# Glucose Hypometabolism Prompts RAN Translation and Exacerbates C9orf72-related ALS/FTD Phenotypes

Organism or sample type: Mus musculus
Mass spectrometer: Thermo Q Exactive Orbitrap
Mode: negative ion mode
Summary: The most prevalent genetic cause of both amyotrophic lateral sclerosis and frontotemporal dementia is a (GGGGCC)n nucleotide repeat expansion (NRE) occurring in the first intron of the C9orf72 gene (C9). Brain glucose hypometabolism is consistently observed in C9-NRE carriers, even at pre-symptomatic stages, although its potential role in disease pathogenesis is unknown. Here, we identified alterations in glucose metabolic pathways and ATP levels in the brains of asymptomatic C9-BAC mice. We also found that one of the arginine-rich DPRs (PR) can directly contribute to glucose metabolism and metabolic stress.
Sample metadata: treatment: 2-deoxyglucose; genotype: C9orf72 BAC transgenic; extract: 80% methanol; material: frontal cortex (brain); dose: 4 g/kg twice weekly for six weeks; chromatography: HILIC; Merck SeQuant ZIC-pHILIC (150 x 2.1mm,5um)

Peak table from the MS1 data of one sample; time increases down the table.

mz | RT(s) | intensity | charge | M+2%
154.965 | 954 | 1.8e5 | - | -
406.902 | 956 | 1.3e5 | - | -
338.988 | 956 | 4.6e4 | - | -
191.088 | 957 | 5.6e4 | - | -
307.080 | 957 | 3.2e4 | - | -
111.020 | 959 | 2.9e5 | - | -
125.900 | 959 | 4.1e4 | - | -
240.870 | 959 | 3.8e4 | - | -
238.870 | 959 | 2.4e4 | - | -
191.013 | 960 | 1.3e5 | - | -
190.949 | 960 | 5.5e4 | - | -
135.031 | 960 | 4.0e4 | - | -
223.025 | 960 | 2.9e4 | - | -
237.871 | 960 | 2.8e4 | - | -
119.039 | 961 | 3.5e4 | - | -
216.981 | 961 | 3.1e4 | - | -
404.131 | 963 | 5.6e4 | - | -
116.983 | 963 | 5.6e4 | - | -
262.954 | 963 | 2.4e4 | - | -
407.901 | 964 | 3.3e4 | - | -
108.045 | 965 | 6.7e4 | - | -
125.900 | 965 | 3.6e4 | - | -
119.030 | 965 | 3.2e4 | - | -
521.983 | 965 | 3.0e4 | - | -
141.011 | 965 | 2.4e4 | - | -
289.010 | 967 | 2.5e4 | - | -
579.027 | 968 | 8.0e4 | 1 | -
95.025 | 971 | 4.3e4 | - | -
189.004 | 971 | 3.0e4 | - | -
197.009 | 972 | 2.9e4 | - | -
364.960 | 973 | 2.8e4 | - | -
260.975 | 975 | 5.3e4 | - | -
119.030 | 975 | 3.0e4 | - | -
85.029 | 976 | 2.1e5 | - | -
237.007 | 977 | 2.1e5 | 1 | 4
248.023 | 983 | 2.6e4 | - | -
125.044 | 984 | 4.0e4 | - | -
125.900 | 984 | 3.9e4 | - | -
233.924 | 986 | 4.9e4 | - | -
282.957 | 988 | 4.2e4 | - | -
291.027 | 988 | 3.3e4 | - | -
234.976 | 991 | 4.4e4 | - | -
209.934 | 991 | 2.8e4 | - | -
125.900 | 991 | 2.6e4 | - | -
116.035 | 992 | 3.0e5 | - | -
158.993 | 992 | 6.0e4 | - | -
116.972 | 992 | 4.4e4 | - | -
150.056 | 992 | 4.3e4 | - | -
345.015 | 995 | 3.0e4 | - | -
170.997 | 999 | 8.2e4 | - | -
286.912 | 999 | 6.5e4 | - | -
215.993 | 999 | 2.7e4 | - | -
234.921 | 999 | 2.7e4 | - | -
208.934 | 1000 | 2.2e5 | - | -
125.900 | 1000 | 3.4e4 | - | -
127.015 | 1003 | 1.8e5 | - | -
143.021 | 1003 | 4.2e4 | - | -
119.030 | 1006 | 3.0e4 | - | -
223.025 | 1006 | 2.4e4 | - | -
141.011 | 1007 | 3.1e4 | - | -
174.954 | 1008 | 1.2e5 | - | -
210.931 | 1008 | 9.1e4 | - | -
127.001 | 1010 | 2.9e4 | - | -
223.020 | 1013 | 1.6e5 | - | -
314.930 | 1013 | 2.7e4 | - | -
112.999 | 1014 | 2.5e5 | - | -
141.023 | 1014 | 3.5e4 | - | -
119.039 | 1014 | 3.4e4 | - | -
75.009 | 1015 | 3.3e5 | - | -
127.004 | 1015 | 7.8e4 | - | -
125.900 | 1015 | 2.9e4 | - | -
237.950 | 1015 | 2.7e4 | - | -
94.030 | 1017 | 7.4e4 | - | -
213.026 | 1017 | 4.8e4 | - | -
120.035 | 1019 | 9.3e4 | - | -
452.938 | 1019 | 2.9e4 | - | -
237.004 | 1019 | 2.7e4 | - | -
328.984 | 1021 | 3.1e4 | - | -
125.900 | 1021 | 2.7e4 | - | -
263.012 | 1022 | 4.4e4 | - | -
174.962 | 1025 | 3.1e4 | - | -
125.900 | 1025 | 2.4e4 | - | -
292.958 | 1027 | 5.1e4 | - | -
209.009 | 1030 | 2.5e5 | 1 | -
299.002 | 1031 | 5.6e4 | - | -
119.030 | 1031 | 2.8e4 | - | -
235.953 | 1033 | 3.4e5 | - | -
232.924 | 1033 | 2.7e5 | - | -
313.931 | 1033 | 1.4e5 | - | -
114.936 | 1033 | 7.3e4 | - | -
246.981 | 1033 | 5.7e4 | - | -
87.020 | 1033 | 5.1e4 | - | -
292.891 | 1033 | 3.6e4 | - | -
210.992 | 1033 | 3.5e4 | - | -
141.011 | 1033 | 2.8e4 | - | -
173.957 | 1034 | 1.8e5 | - | -
154.947 | 1034 | 1.3e5 | - | -
292.946 | 1034 | 8.8e4 | - | -
310.902 | 1034 | 8.1e4 | - | -
214.981 | 1036 | 1.0e5 | - | -
142.996 | 1037 | 7.0e4 | - | -
195.906 | 1038 | 1.7e5 | - | -
350.860 | 1038 | 5.8e4 | - | -
119.040 | 1038 | 3.2e4 | - | -
100.985 | 1040 | 5.3e4 | - | -
273.883 | 1041 | 6.3e4 | - | -
250.947 | 1041 | 4.0e4 | - | -
391.908 | 1041 | 2.5e4 | - | -
272.883 | 1042 | 3.0e5 | - | -
305.023 | 1042 | 6.9e4 | - | -
175.044 | 1042 | 6.0e4 | - | -
192.911 | 1042 | 5.7e4 | - | -
233.978 | 1042 | 5.2e4 | - | -
274.880 | 1042 | 2.7e4 | - | -
125.900 | 1044 | 3.0e4 | - | -
236.953 | 1045 | 3.7e4 | - | -
143.035 | 1046 | 1.6e5 | - | -
172.970 | 1046 | 3.9e4 | - | -
141.022 | 1046 | 2.8e4 | - | -
122.025 | 1048 | 2.3e5 | - | -
263.035 | 1048 | 1.1e5 | - | -
181.009 | 1048 | 8.2e4 | - | -
196.903 | 1048 | 4.1e4 | - | -
162.983 | 1048 | 2.7e4 | - | -
320.062 | 1049 | 2.3e5 | 1 | -
302.052 | 1049 | 5.6e4 | - | -
119.039 | 1049 | 3.7e4 | - | -
119.039 | 1049 | 3.2e4 | - | -
239.140 | 1049 | 3.0e4 | - | -
116.928 | 1050 | 2.7e5 | - | -
237.124 | 1050 | 5.8e4 | - | -
202.943 | 1050 | 3.8e4 | - | -
229.954 | 1050 | 3.5e4 | - | -
117.929 | 1050 | 3.5e4 | - | -
288.909 | 1050 | 3.3e4 | - | -
139.007 | 1050 | 2.8e4 | - | -
256.991 | 1052 | 1.7e5 | - | -
141.011 | 1052 | 2.8e4 | - | -
115.040 | 1053 | 2.5e5 | - | -
142.020 | 1053 | 1.9e5 | - | -
328.925 | 1053 | 8.3e4 | - | -
387.026 | 1053 | 3.5e4 | - | -
178.050 | 1053 | 2.5e4 | - | -
